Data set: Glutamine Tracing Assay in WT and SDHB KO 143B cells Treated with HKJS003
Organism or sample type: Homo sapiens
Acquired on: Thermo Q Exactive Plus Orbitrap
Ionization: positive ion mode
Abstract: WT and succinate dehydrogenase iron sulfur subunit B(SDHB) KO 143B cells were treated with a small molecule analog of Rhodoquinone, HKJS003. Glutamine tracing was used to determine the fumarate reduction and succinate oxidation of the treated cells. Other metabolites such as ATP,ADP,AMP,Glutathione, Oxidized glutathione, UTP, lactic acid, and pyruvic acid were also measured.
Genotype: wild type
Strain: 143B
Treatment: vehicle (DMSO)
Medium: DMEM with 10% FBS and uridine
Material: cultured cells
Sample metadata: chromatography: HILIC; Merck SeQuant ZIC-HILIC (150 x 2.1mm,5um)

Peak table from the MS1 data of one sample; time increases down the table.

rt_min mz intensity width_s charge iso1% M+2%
3.72 97.065 3.5e4 33 - - -
3.72 236.073 2.9e4 10 - - -
3.72 123.117 2.6e4 16 - - -
3.72 406.263 2.4e4 16 - - -
3.72 96.064 2.2e4 20 - - -
3.74 120.056 9.9e4 13 - - -
3.74 483.409 4.3e4 79 - - -
3.74 248.237 3.5e4 64 - - -
3.74 363.310 2.9e4 16 - - -
3.76 121.040 3.3e5 16 - - -
3.76 105.111 7.9e4 9 - - -
3.76 119.086 5.7e4 67 - - -
3.76 161.096 3.4e4 23 - - -
3.76 123.092 3.3e4 31 - - -
3.76 137.108 3.1e4 38 - - -
3.79 170.072 1.3e5 16 - - -
3.79 152.082 4.5e4 87 - - -
3.79 251.201 3.1e4 12 - - -
3.79 204.087 3.0e4 12 - - -
3.79 149.096 2.8e4 19 - - -
3.81 128.954 3.7e5 35 - - -
3.81 202.144 3.3e4 25 - - -
3.81 167.118 2.9e4 16 - - -
3.84 244.154 1.2e5 28 - - -
3.84 388.342 6.3e4 155 - - -
3.84 265.108 5.9e4 16 - - -
3.84 126.055 4.7e4 133 - - -
3.84 130.166 3.6e4 47 - - -
3.84 561.474 3.5e4 13 - - -
3.84 133.080 3.3e4 17 - - -
3.84 135.081 2.9e4 17 - - -
3.84 200.165 2.7e4 12 - - -
3.84 186.222 2.6e4 26 - - -
3.86 274.055 8.8e4 13 - - -
3.86 347.141 6.5e4 10 - - -
3.86 193.098 6.1e4 15 - - -
3.86 702.537 4.7e4 118 - - -
3.86 183.113 4.2e4 9 - - -
3.86 385.178 4.1e4 38 - - -
3.86 82.066 4.0e4 114 - - -
3.86 78.956 3.7e4 49 - - -
3.86 476.307 3.4e4 23 - - -
3.86 571.461 3.2e4 12 - - -
3.86 184.181 2.5e4 9 - - -
3.88 196.078 2.4e5 15 - - -
3.88 135.064 9.4e4 13 - - -
3.88 195.081 6.1e4 13 - - -
3.88 178.132 4.2e4 35 - - -
3.88 160.901 3.6e4 9 - - -
3.88 177.139 3.2e4 54 - - -
3.88 502.375 2.8e4 10 - - -
3.91 124.076 2.7e5 16 - - -
3.91 171.078 1.8e5 13 - - -
3.91 273.070 1.3e5 19 - - -
3.91 229.155 7.0e4 35 - - -
3.91 172.976 5.0e4 10 - - -
3.91 106.066 4.7e4 23 - - -
3.91 234.222 4.3e4 44 - - -
3.91 140.118 4.2e4 81 - - -
3.91 100.040 3.8e4 90 - - -
3.91 615.488 3.8e4 10 - - -
3.91 160.133 3.6e4 12 - - -
3.91 183.102 3.2e4 10 - - -
3.91 131.082 3.1e4 31 - - -
3.93 130.154 7.4e4 41 - - -
3.93 230.248 5.0e4 32 - - -
3.93 186.004 4.0e4 63 - - -
3.93 202.108 3.8e4 22 - - -
3.93 184.133 3.4e4 16 - - -
3.93 393.297 3.3e4 31 - - -
3.93 84.056 3.1e4 22 - - -
3.93 154.061 2.9e4 28 - - -
3.93 256.264 2.7e4 9 - - -
3.96 144.928 1.3e5 116 - - -
3.96 124.040 6.8e4 22 - - -
3.96 178.036 3.5e4 112 - - -
3.96 678.478 3.3e4 17 - - -
3.96 180.067 2.3e4 15 - - -
3.98 151.062 9.6e4 19 - - -
3.98 240.142 4.5e4 96 - - -
3.98 280.163 4.3e4 55 - - -
3.98 232.170 4.0e4 45 - - -
3.98 165.102 3.9e4 36 - - -
3.98 121.101 3.8e4 7 - - -
3.98 106.087 3.8e4 52 - - -
3.98 536.166 3.8e4 23 - - -
3.98 152.017 3.1e4 10 - - -
4.01 167.154 1.6e5 9 - - -
4.01 162.055 9.8e4 13 - - -
4.01 105.045 9.5e4 9 - - -
4.01 105.111 7.3e4 20 - - -
4.01 371.163 6.3e4 109 - - -
4.01 206.118 5.2e4 68 - - -
4.01 634.453 3.8e4 116 - - -
4.01 131.165 3.6e4 17 - - -
4.01 332.331 3.5e4 20 - - -
4.01 205.086 3.3e4 26 - - -
4.01 305.086 3.1e4 12 - - -
4.01 133.105 3.0e4 12 - - -
4.03 336.311 5.0e4 84 - - -
4.03 163.133 4.2e4 35 - - -
4.03 122.060 4.1e4 48 - - -
4.03 251.201 3.5e4 28 - - -
4.03 115.095 3.4e4 33 - - -
4.03 538.390 2.8e4 17 - - -
4.05 150.113 1.6e5 22 - - -
4.05 198.113 2.9e4 25 - - -
4.05 136.048 2.8e4 23 - - -
4.05 178.981 2.5e4 7 - - -
4.08 83.086 3.4e4 33 - - -
4.08 85.029 3.2e4 19 - - -
4.08 204.087 3.0e4 15 - - -
4.08 186.222 2.6e4 15 - - -
4.10 113.035 6.9e4 17 - - -
4.10 130.155 6.5e4 35 - - -
4.10 269.161 5.7e4 29 - - -
4.10 154.134 3.7e4 61 - - -
4.10 398.173 3.6e4 22 - - -
4.10 571.461 3.2e4 12 - - -
4.10 166.134 3.1e4 10 - - -
4.10 183.113 2.5e4 12 - - -
4.10 182.118 2.5e4 9 - - -
4.13 156.999 1.0e5 15 - - -
4.13 236.168 7.0e4 20 - - -
4.13 439.383 4.6e4 137 - - -
4.13 130.050 4.1e4 122 - - -
4.13 373.121 3.0e4 12 - - -
4.13 133.080 2.8e4 13 - - -
4.15 169.097 4.0e4 39 - - -
4.15 96.064 2.7e4 29 - - -
4.18 289.274 5.7e4 153 - - -
4.18 180.102 4.0e4 59 - - -
4.18 172.043 3.7e4 19 - - -
4.18 149.060 3.1e4 44 - - -
4.18 124.112 2.7e4 10 - - -
4.20 118.091 5.1e4 48 - - -
4.20 286.238 4.7e4 84 - - -
4.20 124.041 3.6e4 44 - - -
4.20 515.413 3.2e4 25 - - -
4.20 81.070 3.1e4 41 - - -
4.20 171.157 2.3e4 12 - - -
4.22 154.990 1.4e5 13 - - -
4.22 365.207 5.0e4 105 - - -
4.22 144.102 4.8e4 122 - - -
4.22 130.166 3.6e4 29 - - -
4.22 508.342 3.1e4 7 - - -
4.22 663.453 3.1e4 15 - - -
4.22 152.017 2.9e4 17 - - -
4.22 358.234 2.6e4 9 - - -
4.25 228.196 3.6e4 25 - - -
4.25 163.075 3.6e4 17 - - -
4.25 198.185 3.1e4 7 - - -
4.25 161.096 3.1e4 20 - - -
4.25 133.086 2.8e4 17 - - -
4.25 140.069 2.7e4 16 - - -
4.25 722.505 2.4e4 12 - - -
4.27 137.046 1.7e5 15 - - -
4.27 251.077 1.4e5 13 - - -
4.27 269.101 1.1e5 16 - - -
4.27 273.059 5.2e4 13 - - -
4.27 255.232 3.2e4 10 - - -
4.27 200.128 3.0e4 17 - - -
4.30 267.173 1.0e5 22 - - -
4.30 197.129 6.0e4 26 - - -
4.30 74.100 4.6e4 13 - - -
4.30 137.107 3.7e4 17 - - -
4.30 133.064 3.2e4 42 - - -
4.30 169.978 3.1e4 54 - - -
4.30 211.133 2.6e4 17 - - -
4.30 121.101 2.5e4 10 - - -
4.30 184.133 2.5e4 9 - - -
4.30 108.057 2.2e4 25 - - -
4.32 271.095 5.5e4 15 - - -
4.32 118.082 5.4e4 78 - - -
4.32 527.435 3.9e4 12 - - -
4.32 135.081 3.8e4 16 - - -
4.35 74.095 5.5e4 23 - - -
4.35 152.082 4.8e4 46 - - -
4.35 236.073 3.8e4 32 - - -
4.35 202.144 3.3e4 23 - - -
4.35 147.055 2.8e4 20 - - -
4.37 134.027 1.3e5 14 - - -
4.37 257.113 5.7e4 16 - - -
4.37 140.070 5.1e4 16 - - -
4.37 332.331 3.3e4 9 - - -
4.39 244.098 1.7e5 19 - - -
4.39 234.185 4.0e4 28 - - -
4.39 237.185 3.7e4 35 - - -
4.39 324.217 3.0e4 19 - - -
4.39 175.131 2.6e4 12 - - -
4.42 130.154 7.5e4 33 - - -
4.42 224.112 6.5e4 17 - - -
4.42 192.175 4.3e4 151 - - -
4.42 172.976 3.3e4 33 - - -
4.42 406.263 3.1e4 15 - - -
4.44 142.098 5.6e4 148 - - -
4.44 220.150 4.9e4 14 - - -
4.44 124.041 4.7e4 23 - - -
4.44 383.218 3.8e4 65 - - -
4.44 746.564 2.9e4 39 - - -
4.44 590.426 2.5e4 12 - - -
4.47 140.070 6.7e4 14 - - -
4.47 283.114 5.9e4 17 - - -
4.47 305.125 5.5e4 23 - - -
4.47 160.097 5.3e4 26 - - -
4.47 188.111 3.8e4 64 - - -
4.47 170.129 3.1e4 23 - - -
4.47 576.466 3.0e4 16 - - -
4.47 663.453 2.9e4 7 - - -
4.49 220.127 2.1e5 19 - - -
4.49 354.120 1.4e5 32 - - -
4.49 260.072 7.9e4 19 - - -
4.49 346.074 5.3e4 19 - - -
4.49 349.059 4.3e4 9 - - -
4.49 161.096 3.1e4 14 - - -
4.49 314.092 3.0e4 7 - - -
4.51 461.211 1.7e5 13 - - -
4.51 483.193 1.4e5 17 1 24 -
4.51 369.149 8.4e4 19 - - -
4.51 475.170 7.0e4 16 - - -
4.51 160.043 6.8e4 32 - - -
4.51 176.038 5.5e4 16 - - -
4.51 286.064 4.6e4 16 - - -
4.51 469.196 4.2e4 9 - - -
4.51 219.134 3.8e4 25 - - -
4.51 688.200 3.5e4 14 - - -
4.51 196.133 3.4e4 10 - - -
4.51 243.097 3.1e4 9 - - -
4.51 198.124 2.9e4 10 - - -
4.54 98.024 5.6e4 20 - - -
4.54 304.074 5.0e4 23 - - -
4.54 165.114 4.8e4 32 - - -
4.54 106.066 4.2e4 13 - - -
4.54 155.082 3.9e4 45 - - -
4.54 492.272 3.8e4 7 - - -
4.54 521.148 3.6e4 9 - - -
4.54 107.086 3.0e4 12 - - -
4.54 159.161 2.8e4 16 - - -
4.54 182.056 2.6e4 9 - - -
4.56 258.074 2.8e5 26 - - -
4.56 137.059 2.1e5 14 - - -
4.56 324.092 1.3e5 20 - - -
4.56 375.099 1.1e5 32 - - -
4.56 280.056 8.0e4 22 - - -
4.56 174.113 6.8e4 38 - - -
4.56 245.118 5.1e4 10 - - -
4.56 453.188 5.0e4 17 - - -
4.56 180.138 4.5e4 60 - - -
4.56 116.035 4.2e4 22 - - -
4.56 222.149 3.0e4 16 - - -
4.56 154.134 2.6e4 10 - - -
4.59 193.097 2.1e5 13 - - -
4.59 209.104 1.7e5 22 - - -
4.59 246.114 1.5e5 17 - - -
4.59 138.066 1.1e5 32 - - -
4.59 180.077 1.0e5 22 - - -
4.59 139.053 9.5e4 13 - - -
4.59 138.056 6.7e4 22 - - -
4.59 223.126 5.2e4 22 - - -
4.59 140.050 4.5e4 6 - - -
4.59 180.113 3.1e4 7 - - -
4.59 183.113 2.9e4 9 - - -
4.61 221.116 1.5e5 22 - - -
4.61 143.154 1.0e5 33 - - -
4.61 505.175 8.9e4 16 - - -
4.61 144.175 7.5e4 30 - - -
4.61 81.070 4.2e4 16 - - -
4.61 84.064 4.1e4 52 - - -
4.61 182.118 3.1e4 14 - - -
4.61 678.479 2.9e4 7 - - -
4.63 309.127 5.8e4 20 - - -
4.63 113.060 3.7e4 41 - - -
4.63 391.072 3.3e4 12 - - -
4.66 115.087 1.5e5 22 - - -
4.66 72.045 4.8e4 52 - - -
4.66 155.107 4.2e4 16 - - -
4.66 165.102 2.8e4 14 - - -
4.68 290.124 6.2e4 14 - - -
4.68 370.154 5.1e4 14 - - -
4.68 205.086 3.8e4 16 - - -
4.68 349.060 3.6e4 9 - - -
4.68 168.102 3.4e4 43 - - -
4.71 114.070 2.2e5 13 - - -
4.71 105.045 1.0e5 55 - - -
4.71 355.159 9.8e4 12 - - -
4.71 114.055 7.8e4 25 - - -
4.71 155.093 7.0e4 23 - - -
4.71 333.177 6.8e4 14 - - -
4.71 221.074 5.5e4 74 - - -
4.71 132.066 5.0e4 32 - - -
4.71 137.071 5.0e4 172 - - -
4.71 199.085 4.1e4 16 - - -
4.71 141.051 3.6e4 35 - - -
4.71 137.082 3.4e4 13 - - -
4.71 149.082 3.1e4 10 - - -
4.71 201.160 2.5e4 14 - - -
4.73 175.087 1.8e5 14 - - -
4.73 152.022 1.8e5 10 - - -
4.73 192.102 5.5e4 7 - - -
4.73 114.106 4.8e4 10 - - -
4.73 269.248 4.5e4 142 - - -
4.73 397.080 3.0e4 22 - - -
4.75 168.138 4.3e4 68 - - -
4.75 326.145 3.8e4 13 - - -
4.75 133.086 3.5e4 22 - - -
4.75 91.095 3.4e4 32 - - -
4.78 171.077 3.2e5 20 - - -
4.78 177.075 6.7e4 10 - - -
4.78 164.107 6.4e4 107 - - -
4.78 206.191 5.4e4 48 - - -
4.78 281.051 5.1e4 10 - - -
4.78 100.040 4.0e4 45 - - -
4.80 137.046 3.1e5 20 - - -
4.80 120.075 2.5e5 16 - - -
4.80 166.073 2.4e5 22 - - -
4.80 325.154 1.9e5 11 - - -
4.80 146.118 1.1e5 17 - - -
4.80 275.075 8.8e4 19 - - -
4.80 209.154 6.9e4 103 - - -
4.80 170.129 5.4e4 23 - - -
4.80 234.222 3.9e4 23 - - -
4.83 166.077 3.1e5 14 - - -
4.83 215.139 2.1e5 22 - - -
4.83 259.069 1.8e5 14 - - -
4.83 166.064 9.2e4 22 - - -
4.83 328.139 9.1e4 22 - - -
4.83 166.106 8.9e4 13 - - -
4.83 170.093 7.5e4 7 - - -
4.83 313.176 7.2e4 26 - - -
4.83 154.123 7.0e4 32 - - -
4.83 226.082 7.0e4 13 - - -
4.83 208.133 5.5e4 42 - - -
4.83 114.078 5.3e4 10 - - -
4.83 117.066 4.6e4 16 - - -
4.83 200.092 4.6e4 20 - - -
4.85 178.087 2.5e5 13 - - -
4.85 89.055 2.3e5 14 - - -
4.85 218.093 2.2e5 19 - - -
4.85 221.149 1.0e5 16 - - -
4.85 166.059 9.8e4 7 - - -
4.85 166.108 8.9e4 16 - - -
4.85 120.092 8.1e4 11 - - -
4.85 170.118 7.7e4 59 - - -
4.85 113.035 6.7e4 17 - - -
4.85 204.087 5.3e4 22 - - -
4.85 787.604 5.2e4 11 - - -
4.85 120.056 4.2e4 17 - - -
4.87 244.064 1.8e5 13 - - -
4.87 760.586 1.6e5 14 1 52 -
4.87 196.111 1.5e5 11 - - -
4.87 119.073 1.3e5 14 - - -
4.87 478.147 1.2e5 10 - - -
4.87 404.218 1.0e5 10 - - -
4.87 298.115 9.4e4 16 - - -
4.87 732.553 7.8e4 14 - - -
4.87 318.301 7.3e4 19 - - -
4.87 213.094 5.7e4 19 - - -
4.87 189.123 5.3e4 24 - - -
4.87 219.033 4.7e4 14 - - -
4.90 454.120 2.6e5 14 1 26 -
4.90 267.059 2.2e5 13 - - -
4.90 148.076 1.8e5 11 - - -
4.90 121.065 1.7e5 13 - - -
4.90 102.047 1.2e5 11 - - -
4.90 172.076 1.2e5 9 - - -
4.90 105.070 1.2e5 14 - - -
4.90 161.108 1.1e5 11 - - -
4.90 77.039 1.1e5 11 - - -
4.90 304.059 1.0e5 13 - - -
4.90 746.605 8.4e4 14 - - -
4.90 163.133 6.9e4 27 - - -
4.90 236.165 5.5e4 36 - - -
4.90 140.118 3.6e4 26 - - -
4.92 222.116 2.1e5 16 - - -
4.92 194.085 1.7e5 19 - - -
4.92 387.085 1.4e5 10 - - -
4.92 132.081 1.2e5 16 - - -
4.92 786.600 1.2e5 11 - - -
4.92 255.145 1.1e5 22 - - -
4.92 449.010 9.2e4 14 - - -
4.92 261.121 9.1e4 37 - - -
4.92 121.088 8.6e4 14 - - -
4.92 93.070 8.5e4 16 - - -
4.92 128.082 8.4e4 147 - - -
4.92 227.139 7.8e4 49 - - -
4.92 270.109 7.7e4 23 - - -
4.92 409.067 7.4e4 13 - - -
4.92 518.215 5.8e4 10 - - -
4.92 175.108 5.2e4 11 - - -
4.92 192.102 4.7e4 12 - - -
4.92 161.096 4.5e4 52 - - -
4.95 166.098 1.5e5 17 - - -
4.95 120.039 6.5e4 13 - - -
4.97 294.155 2.2e5 27 - - -
4.97 276.144 1.1e5 14 - - -
4.97 226.024 1.0e5 24 - - -
4.97 214.100 9.5e4 16 - - -
4.97 397.111 9.5e4 17 - - -
4.97 166.103 9.2e4 14 - - -
4.97 166.018 7.0e4 13 - - -
